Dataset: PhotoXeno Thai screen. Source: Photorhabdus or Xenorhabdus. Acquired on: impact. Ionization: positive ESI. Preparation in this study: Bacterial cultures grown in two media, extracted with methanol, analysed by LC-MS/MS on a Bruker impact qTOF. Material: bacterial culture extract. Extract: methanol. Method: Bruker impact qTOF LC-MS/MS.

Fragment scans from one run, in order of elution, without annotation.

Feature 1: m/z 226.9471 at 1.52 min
95.0642 16
96.0441 10
102.1248 11
108.0876 13
126.1335 16
128.0471 13
130.1026 12
138.0558 12
139.0583 18
143.0596 14
155.0594 37
158.9642 100
174.0888 13
188.1282 14

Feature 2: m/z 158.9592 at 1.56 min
103.0527 16
103.0670 15
104.0549 14
107.0708 29
112.0283 14
115.0525 72
117.0568 100
130.0650 58
132.0800 45
135.0901 14
143.0717 13
146.0980 13
147.1024 16
157.0729 13

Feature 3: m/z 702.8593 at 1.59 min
158.9643 28
175.0342 44
204.0598 34
226.9512 99
249.0616 97
264.1312 26
283.1061 18
298.1140 37
311.0083 15
441.2962 100
442.1172 21
442.3026 32
638.3506 20
700.3506 16

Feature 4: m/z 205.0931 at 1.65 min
115.0532 33
116.0571 8
117.0562 23
118.0644 100
119.0664 8
130.0647 25
132.0799 28
142.0644 18
143.0723 34
144.0792 35
146.0596 74
159.0922 8
170.0595 8
188.0707 8

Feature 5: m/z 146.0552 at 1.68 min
99.0963 8
102.0451 8
103.0529 39
104.0499 8
105.0422 8
108.9589 7
116.0643 9
117.0568 16
118.0641 15
121.0270 4
128.0488 18
131.9603 4
144.0771 14
146.0591 100

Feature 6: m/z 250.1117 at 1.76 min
95.0579 25
103.0533 16
110.0694 27
120.0789 100
125.0688 10
125.9979 11
129.1019 12
130.0649 13
149.1068 11
174.1018 10
175.0352 9
202.0757 12
205.1693 13
242.1130 10

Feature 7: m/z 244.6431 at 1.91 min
103.0534 6
116.0700 6
120.0798 47
129.0650 25
129.1016 15
130.0856 12
147.1124 18
169.1326 5
197.1285 100
198.1317 10
217.1333 15
225.1233 44
226.1264 8
226.1533 5

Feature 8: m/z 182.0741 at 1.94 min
95.9707 13
97.9677 100
98.0950 18
98.9664 12
100.9306 16
101.0024 53
103.0524 20
109.0746 20
117.0691 30
120.0419 13
121.0748 13
131.0479 14
135.0902 14
136.0843 14

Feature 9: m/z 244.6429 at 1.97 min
110.0695 5
120.0799 51
129.0655 16
129.1019 13
130.0847 19
141.1020 6
147.1126 24
157.0435 7
169.1331 5
197.1284 100
198.1322 12
217.1337 23
225.1232 49
226.1542 7

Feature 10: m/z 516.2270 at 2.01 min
102.0538 7
120.0793 11
127.0860 7
129.1009 6
136.0758 7
155.0818 23
187.1064 9
202.0815 5
205.0815 7
225.1214 7
259.1106 13
261.1239 60
302.1349 100
303.1360 15

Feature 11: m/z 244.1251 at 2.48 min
103.0530 29
105.0690 21
120.0795 70
129.1012 24
130.0495 29
130.0640 100
130.0851 13
131.0680 17
144.0436 17
146.0587 23
147.0770 12
154.0707 16
155.0269 12
156.0800 38

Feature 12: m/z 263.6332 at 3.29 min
103.0542 21
104.0517 34
110.0701 46
116.0688 19
120.0798 100
121.0833 21
129.1018 21
130.0637 38
130.0840 21
147.1119 26
157.0759 18
175.0872 69
203.0823 24
214.0980 22

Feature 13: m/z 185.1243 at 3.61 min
97.9672 37
112.1105 31
113.0345 19
114.0906 58
115.0531 32
116.0489 66
122.0828 24
125.0704 19
135.0907 63
136.0939 23
140.1056 22
144.0436 100
168.0691 18
183.0929 38

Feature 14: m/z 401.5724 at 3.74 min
116.0695 28
129.1016 31
143.1176 15
148.0603 21
173.1285 100
197.1278 59
201.1243 20
229.1544 40
247.1282 25
286.1397 17
296.1970 26
382.1943 20
384.1789 12
399.2687 20

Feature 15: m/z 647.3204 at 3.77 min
181.0967 10
208.1084 12
209.0921 6
211.1433 6
217.1183 28
226.1189 6
276.1711 6
314.1712 100
321.1927 7
322.1764 13
339.2029 20
427.2557 5
459.2459 7
634.3552 16

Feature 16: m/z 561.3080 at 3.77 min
217.1183 100
218.1216 11
231.0981 14
330.2027 7
344.1809 9
561.3019 11

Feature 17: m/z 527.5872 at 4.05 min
211.1442 6
217.1184 6
314.1710 100
315.1742 20
524.3078 57
525.3104 22
527.5906 7

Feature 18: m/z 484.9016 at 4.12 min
102.0536 5
116.0698 9
211.1442 10
213.1229 6
217.1334 22
244.1294 20
245.1142 100
341.1821 18
342.1837 5
376.1864 10
478.9018 21
479.2340 22
479.5673 13
484.9048 44

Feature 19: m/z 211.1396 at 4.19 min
98.0589 68
112.0261 5
114.0905 32
125.0703 4
126.0780 4
127.0864 7
137.0706 7
138.1272 48
139.1302 5
153.0657 17
154.0732 100
155.0776 10
155.1538 18
183.1493 34

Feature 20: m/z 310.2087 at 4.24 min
98.0587 6
101.1063 7
104.0517 100
120.0799 63
129.1014 40
130.0856 41
147.1122 55
217.1335 35
218.1369 6
226.1550 13
244.1655 94
245.1280 10
245.1683 13
300.1711 8

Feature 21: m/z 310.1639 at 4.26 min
104.0516 89
105.0543 4
120.0798 14
129.1015 18
130.0856 12
147.1121 29
217.1336 25
218.1366 4
226.1549 11
244.1655 100
245.1285 11
245.1494 8
245.1679 13
286.1658 5

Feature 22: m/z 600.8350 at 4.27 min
199.1440 5
227.1392 26
298.1764 15
489.2348 6
561.3250 4
561.8215 5
570.3307 43
570.8322 22
571.3340 8
592.3260 100
592.8268 54
593.3286 18
593.8295 6
600.8388 37

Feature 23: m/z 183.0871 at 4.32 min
114.0448 4
115.0536 100
116.0561 13
140.0493 8
141.0565 7
142.0640 16
155.0712 4
167.0607 4
168.0686 16

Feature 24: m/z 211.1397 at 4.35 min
96.0794 6
98.0588 100
99.0626 6
110.0589 10
114.0903 86
115.0939 8
127.0858 10
138.1268 63
153.0652 11
154.0731 48
155.1539 9
166.1226 8
183.1490 31
194.1179 6

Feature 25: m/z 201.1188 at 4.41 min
98.0584 100
100.0756 31
106.9922 24
110.0945 30
116.9733 24
117.0585 32
118.0644 41
124.1116 28
130.0531 21
145.0734 33
146.0599 49
154.0741 43
157.0758 52
175.0858 23

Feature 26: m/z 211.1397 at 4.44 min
98.0589 100
99.0621 6
110.0588 8
114.0903 61
115.0937 4
127.0856 9
138.1268 56
139.1305 5
153.0653 8
154.0733 33
155.1542 10
183.1490 25
194.1172 5

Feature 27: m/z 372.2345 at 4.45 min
112.0851 2
116.0695 2
126.1016 4
159.0914 5
188.0704 8
205.0973 3
223.1567 3
256.1941 2
279.1981 35
279.6991 9
280.1995 2
342.7119 2
363.7239 2
372.2379 100

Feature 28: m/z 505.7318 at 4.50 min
116.0698 6
120.0800 5
199.1436 12
200.1396 7
213.1232 100
245.0949 5
263.1388 5
298.2123 4
312.1916 9
392.1635 7
505.7344 12

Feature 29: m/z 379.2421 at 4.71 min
112.0856 2
126.1022 3
159.0918 5
188.0709 7
205.0970 3
230.1649 3
239.1870 2
256.2136 2
263.2026 1
286.2059 31
286.7069 9
349.7215 2
370.7325 2
379.2455 100

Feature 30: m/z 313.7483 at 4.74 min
114.0903 99
115.0930 6
142.0855 100
143.0889 7
150.1288 8
171.1486 7
185.1648 21
188.1755 28
196.1327 10
213.1597 47
214.1629 6
220.1676 9
301.2596 12
313.7521 12

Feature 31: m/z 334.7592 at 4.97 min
100.0744 5
114.0903 100
115.0939 6
131.1285 5
142.0856 91
143.0890 6
185.1647 45
186.1681 5
213.1605 54
214.1637 6
230.1973 18
326.2450 48
327.2484 9
334.7628 19

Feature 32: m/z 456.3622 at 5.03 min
98.0587 15
120.0799 4
126.0543 15
169.1334 59
170.1361 5
195.1126 5
197.1283 52
198.1315 6
229.1551 6
263.1388 85
264.1423 12
360.1919 100
361.1953 19

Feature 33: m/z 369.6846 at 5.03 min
116.0695 32
120.0796 44
133.0600 18
155.0809 53
183.1496 24
213.0861 47
217.1340 11
230.1135 100
245.1272 13
252.1341 14
284.1382 10
302.1493 16
337.2227 32
365.2180 22

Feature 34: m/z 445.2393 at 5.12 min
133.0640 17
149.0592 20
159.0441 39
176.0564 15
176.0701 18
215.1065 79
232.1331 100
233.1174 27
233.1350 18
250.1436 75
268.1542 41
407.1811 17
425.1921 19
443.2021 31

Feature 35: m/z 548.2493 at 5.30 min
200.1392 19
228.1340 7
229.1549 39
326.2075 100

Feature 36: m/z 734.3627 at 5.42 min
120.0798 13
136.0749 8
147.0758 12
217.1336 8
229.1547 8
233.1279 14
244.1291 94
245.1295 19
261.1235 16
314.1707 8
408.1921 8
428.2133 9
604.3057 7
734.3652 100

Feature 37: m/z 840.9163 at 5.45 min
217.1334 52
226.1183 26
229.1538 34
235.1448 53
245.1284 42
263.1393 53
358.1729 75
360.1910 34
587.7972 31
668.3974 47
709.8574 67
710.3597 72
710.8600 30
840.9224 100

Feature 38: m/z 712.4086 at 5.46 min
116.0694 8
120.0803 6
155.0810 6
183.1234 7
211.1447 8
213.1243 10
217.1326 7
223.1198 6
229.1548 23
244.1286 7
326.2080 10
439.2459 9
599.3315 6
712.4124 100

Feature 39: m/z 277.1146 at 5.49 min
103.0532 15
120.0799 77
129.1018 22
130.0860 45
147.1120 21
191.0858 66
192.0929 85
202.0784 27
203.0856 35
204.0937 11
205.0995 12
219.0821 11
220.0888 100
221.0921 12

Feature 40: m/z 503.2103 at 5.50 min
130.0644 9
183.0916 12
184.0760 46
185.0792 6
188.0710 7
229.0972 100
230.1006 13
257.0925 4
283.1450 4
503.2139 6

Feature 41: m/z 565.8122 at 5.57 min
116.0694 26
183.1503 9
210.1238 9
211.1446 22
212.1399 19
229.0975 40
229.1542 40
238.1190 19
240.1340 12
326.2077 100
327.2103 23
360.1920 18
448.2523 13
563.3201 11

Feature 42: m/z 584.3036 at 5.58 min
116.0701 17
147.0763 14
212.1035 14
215.1398 8
217.1335 10
229.1541 100
230.1585 10
244.1289 81
245.1311 11
263.1409 8
331.1767 20
359.1731 9
360.1917 42
530.2966 11

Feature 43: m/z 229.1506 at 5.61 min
97.9673 24
103.0522 23
112.0407 21
117.0553 23
119.0597 35
125.0683 20
130.0672 36
154.0640 28
155.0604 25
159.0690 20
181.0961 34
181.1321 21
182.0839 100
183.0874 29

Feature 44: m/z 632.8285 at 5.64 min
147.0759 9
217.1336 19
229.1547 65
230.1572 12
244.1290 100
245.1304 21
256.1293 18
326.2080 21
360.1911 38
361.1955 10
365.2189 9
375.2046 21
403.1980 14
609.3387 16

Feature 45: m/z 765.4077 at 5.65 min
116.0697 8
155.0792 9
183.1483 12
211.1436 11
229.1542 27
248.1249 17
308.1591 11
308.1966 18
326.2074 16
409.2435 15
427.2560 17
458.2614 13
555.3145 100
556.3163 32

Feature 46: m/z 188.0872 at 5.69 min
98.0607 15
100.0746 98
101.0786 11
102.0507 4
110.0593 74
111.0430 61
115.0423 5
116.0560 5
128.0698 100
129.0732 17
146.0820 7
163.0875 11

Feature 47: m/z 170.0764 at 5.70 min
98.0584 10
99.0110 6
99.0665 7
100.0749 100
103.0537 7
110.0590 54
111.0435 61
111.0610 9
118.0656 8
120.0790 9
121.0608 6
128.0474 10
128.0691 42
132.0434 8

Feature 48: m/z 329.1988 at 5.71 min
120.0799 58
128.0700 52
166.0864 23
169.1337 17
170.0813 43
171.1492 64
184.1389 35
188.0922 13
197.1286 21
199.1442 100
200.1475 10
263.1396 39
296.1977 16
298.2127 32

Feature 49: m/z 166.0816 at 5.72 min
100.0747 100
101.0765 30
103.0531 64
108.0157 26
108.0668 31
110.0595 53
111.0433 55
115.0530 20
120.0791 80
121.0774 19
123.0045 22
128.0690 81
134.9192 23
135.0906 25

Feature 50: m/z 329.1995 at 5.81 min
120.0798 57
166.0864 28
169.1336 20
171.1493 68
184.1394 31
197.1282 25
198.1351 11
199.1444 100
200.1475 11
263.1396 42
264.1418 8
280.2019 8
296.1961 18
298.2127 27

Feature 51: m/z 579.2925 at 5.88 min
116.0693 19
229.1548 98
230.1581 15
244.1291 8
254.1496 9
302.1490 8
326.2079 100
327.2134 12
435.2973 11
435.7987 10
440.2492 10
570.7850 14
571.2862 11
579.2962 15

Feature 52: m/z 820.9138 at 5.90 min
115.0852 6
133.0598 8
217.1331 6
226.1191 30
245.1281 9
263.1383 7
341.1456 13
358.1726 100
359.1757 16
360.1888 6
365.2181 9
507.2597 9
770.3652 14
771.3671 8

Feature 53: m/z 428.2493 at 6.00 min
197.1284 21
199.1077 22
263.1388 100
264.1420 15
296.1967 24
297.1871 69
297.6881 21
298.1769 51
360.1918 66
361.1950 15
369.2497 14
395.2654 13
397.2443 65
398.2475 14

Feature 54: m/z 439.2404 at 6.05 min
116.0702 70
120.0801 16
171.1125 22
199.1077 15
211.1436 16
229.1546 60
263.1394 17
326.2082 22
360.1927 35
388.7192 73
389.2214 28
417.2247 23
418.2190 18
439.2430 100

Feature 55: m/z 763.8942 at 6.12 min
116.0694 16
147.0750 13
204.0868 5
211.1449 5
229.1531 13
230.1136 6
244.1294 100
245.1287 17
263.1396 10
274.0912 8
326.2080 12
360.1913 25
361.1943 8
656.3242 12

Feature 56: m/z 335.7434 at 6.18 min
129.1011 29
130.0858 24
147.1123 68
171.1495 100
185.1650 51
190.0314 15
199.1442 38
213.1593 50
216.0118 29
234.0214 15
260.1965 76
273.0336 11
293.0594 17
312.2282 13

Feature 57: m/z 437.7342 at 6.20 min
116.0701 100
134.0709 11
148.0618 5
183.1489 6
211.1442 11
225.1226 7
229.1539 9
230.1126 8
232.1324 7
247.1575 8
250.1443 15
275.1497 9
408.1868 23
409.1918 5

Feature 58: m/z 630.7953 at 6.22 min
116.0705 19
136.0755 11
183.1482 10
217.1332 13
229.1545 100
230.1139 11
230.1592 17
255.0977 26
261.1240 11
326.2076 20
374.1740 10
376.1847 21
402.1671 12
630.7980 35

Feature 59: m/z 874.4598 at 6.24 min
116.0701 35
229.1537 100
230.1124 26
244.1298 27
275.1483 25
326.2065 36
360.1921 46
408.1884 47
441.2934 36
452.1843 70
453.1906 26
521.2712 27
549.2665 54
874.4581 36

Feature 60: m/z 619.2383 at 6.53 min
116.0701 33
217.1324 14
229.1546 70
232.0644 19
245.1291 8
260.0576 7
268.2015 17
296.1953 17
326.2077 100
327.2112 16
329.1171 8
357.1116 85
358.1143 12
504.1804 9
